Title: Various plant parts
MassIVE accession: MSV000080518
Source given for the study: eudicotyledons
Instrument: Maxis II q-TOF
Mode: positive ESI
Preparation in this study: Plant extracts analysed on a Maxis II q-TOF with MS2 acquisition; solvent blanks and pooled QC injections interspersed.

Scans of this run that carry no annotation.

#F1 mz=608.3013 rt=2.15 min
[
83.051|876,
239.106|308,
265.122|338,
279.139|324,
280.143|361,
287.124|281,
290.131|445,
291.135|465,
297.146|313,
308.139|999,
309.146|479,
325.143|430,
343.154|313,
425.191|306
]

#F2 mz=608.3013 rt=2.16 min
[
83.051|787,
239.106|476,
265.122|329,
279.140|395,
280.141|343,
287.126|420,
290.129|455,
291.135|393,
293.118|361,
308.138|999,
309.144|667,
325.139|500,
326.150|476,
343.153|382
]

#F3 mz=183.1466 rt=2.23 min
[
72.083|425,
73.087|97,
81.073|32,
84.049|29,
85.066|33,
90.945|40,
123.078|29,
126.094|24,
156.139|999,
156.184|29,
157.149|76,
159.969|54,
166.048|31,
183.149|606
]

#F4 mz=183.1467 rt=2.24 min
[
72.084|459,
73.086|37,
83.048|36,
95.089|32,
107.082|34,
107.857|24,
141.961|65,
149.046|35,
156.138|999,
157.142|37,
159.970|37,
160.974|27,
167.086|42,
183.146|454
]

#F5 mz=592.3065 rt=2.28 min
[
83.051|226,
185.096|103,
189.089|235,
197.096|128,
211.110|203,
213.125|181,
263.140|180,
281.151|401,
293.152|107,
309.147|999,
310.152|179,
327.158|394,
369.167|168,
457.219|287
]

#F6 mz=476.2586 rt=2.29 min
[
267.173|42,
277.157|26,
295.168|999,
296.171|210,
297.178|29,
313.180|24,
355.189|156,
356.194|48
]

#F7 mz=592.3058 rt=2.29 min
[
83.051|490,
189.090|301,
211.111|212,
213.129|226,
263.143|126,
281.153|403,
291.138|186,
309.147|999,
310.151|180,
327.156|490,
328.161|136,
369.167|225,
397.200|137,
457.221|306
]

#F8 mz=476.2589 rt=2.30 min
[
267.172|36,
277.154|39,
295.168|999,
296.170|235,
297.174|32,
313.178|25,
355.189|169,
356.192|39
]

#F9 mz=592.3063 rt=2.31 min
[
83.051|380,
189.091|267,
211.111|204,
213.126|131,
263.141|172,
281.152|396,
291.137|126,
309.147|999,
310.151|211,
327.158|387,
369.169|190,
397.200|161,
457.220|274,
458.225|130
]

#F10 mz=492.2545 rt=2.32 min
[
133.101|105,
151.114|64,
281.153|815,
282.156|169,
291.137|135,
309.147|999,
310.152|234,
323.165|68,
327.157|105,
341.171|103,
351.158|188,
352.162|67,
369.168|306,
370.171|88
]

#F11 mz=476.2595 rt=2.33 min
[
267.173|46,
277.158|35,
295.168|999,
296.171|208,
313.178|31,
355.189|134,
356.192|28
]

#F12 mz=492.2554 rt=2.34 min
[
133.101|84,
239.106|61,
279.138|59,
281.153|799,
282.156|178,
291.138|124,
295.169|132,
309.147|999,
310.151|254,
327.160|61,
341.174|76,
351.158|145,
369.168|306,
370.172|108
]

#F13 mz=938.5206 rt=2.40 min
[
267.174|40,
277.158|34,
295.173|999,
296.173|424,
313.180|53,
355.194|725,
356.194|186,
383.222|105,
443.245|305,
444.247|74,
461.255|157,
462.257|33,
478.282|163,
479.283|34
]

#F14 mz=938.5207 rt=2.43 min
[
267.174|44,
277.158|39,
295.173|999,
296.173|496,
313.179|63,
355.194|741,
356.194|243,
383.222|127,
443.245|352,
444.247|96,
461.256|193,
462.257|39,
478.282|193,
479.284|41
]

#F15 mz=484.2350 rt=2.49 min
[
295.168|41,
296.171|58,
297.173|91,
298.178|44,
299.180|39,
335.161|999,
336.163|237,
337.169|38,
395.182|854,
396.185|238,
397.189|47,
423.212|24,
484.238|899
]

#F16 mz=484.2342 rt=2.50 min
[
295.164|20,
296.172|31,
297.174|48,
298.177|33,
335.161|999,
336.163|219,
337.165|27,
395.182|898,
396.184|221,
397.190|34,
423.214|21,
484.238|928
]

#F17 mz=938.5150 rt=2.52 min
[
295.168|999,
296.171|205,
297.173|23,
355.189|575,
356.192|107,
383.218|56,
384.223|22,
443.241|236,
444.243|49,
461.254|90,
462.257|27,
478.275|89,
479.283|22
]

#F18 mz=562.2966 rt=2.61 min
[
83.051|164,
247.146|52,
265.158|75,
275.142|101,
293.153|999,
294.157|235,
295.161|33,
311.164|109,
365.210|33,
367.189|39,
375.195|26,
393.206|155,
394.209|47,
411.216|36
]

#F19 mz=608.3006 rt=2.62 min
[
83.051|709,
211.110|260,
239.105|249,
279.138|228,
281.153|449,
291.137|270,
308.140|376,
309.148|999,
310.151|247,
327.158|337,
343.152|272,
431.204|229,
457.220|363,
461.217|297
]

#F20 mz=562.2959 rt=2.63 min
[
83.051|161,
247.148|45,
265.157|78,
275.142|105,
293.154|999,
294.156|253,
295.160|26,
311.164|105,
365.211|29,
367.189|53,
375.193|29,
393.206|191,
394.209|45,
411.218|34
]

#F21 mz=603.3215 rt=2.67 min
[
83.053|288,
183.117|97,
265.160|115,
275.140|179,
293.154|999,
293.192|119,
294.153|88,
295.171|195,
311.166|255,
311.201|94,
321.185|316,
339.199|423,
357.202|177,
439.246|104
]

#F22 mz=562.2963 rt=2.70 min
[
83.051|143,
211.112|54,
233.190|44,
247.143|43,
265.160|96,
275.143|96,
281.152|73,
293.152|999,
294.158|262,
295.160|67,
311.164|150,
367.188|36,
393.207|168,
394.207|42
]

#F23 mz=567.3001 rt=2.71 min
[
267.173|49,
277.155|43,
295.168|999,
296.172|108,
313.180|32,
355.189|117,
356.194|24,
567.307|53
]

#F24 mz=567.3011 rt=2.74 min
[
267.172|70,
277.158|56,
295.169|999,
296.171|132,
313.178|35,
355.189|125,
356.190|23,
567.304|38
]

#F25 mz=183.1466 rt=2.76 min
[
72.047|41,
72.083|492,
73.088|77,
95.089|48,
102.096|31,
125.065|46,
138.096|35,
139.093|34,
155.044|34,
156.095|31,
156.138|999,
157.144|71,
159.968|194,
183.149|501
]

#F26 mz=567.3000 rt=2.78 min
[
135.077|22,
251.146|25,
267.177|54,
277.158|32,
295.168|999,
296.170|169,
297.170|21,
313.181|64,
355.190|121,
395.182|37,
567.305|90
]

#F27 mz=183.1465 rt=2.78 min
[
71.942|35,
72.084|386,
73.083|33,
85.972|26,
97.970|37,
112.032|28,
113.966|57,
124.042|27,
131.971|41,
141.963|93,
156.139|999,
157.143|30,
159.967|30,
183.147|512
]

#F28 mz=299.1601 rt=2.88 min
[
95.050|127,
109.099|117,
159.076|135,
183.113|113,
185.099|175,
205.125|86,
213.129|103,
225.124|319,
241.121|120,
253.155|90,
257.158|228,
271.171|95,
281.152|111,
299.163|999
]

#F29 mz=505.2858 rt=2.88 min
[
225.132|54,
243.143|75,
295.170|999,
296.171|70,
297.189|66,
299.158|59,
313.179|71,
325.182|225,
341.176|60,
343.190|91,
355.188|132,
356.192|84,
385.201|121,
505.289|464
]

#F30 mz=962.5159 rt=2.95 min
[
267.173|27,
295.170|999,
296.172|155,
313.179|37,
355.190|374,
356.194|81,
395.221|63,
455.243|131,
456.246|37,
473.253|78,
474.256|21
]
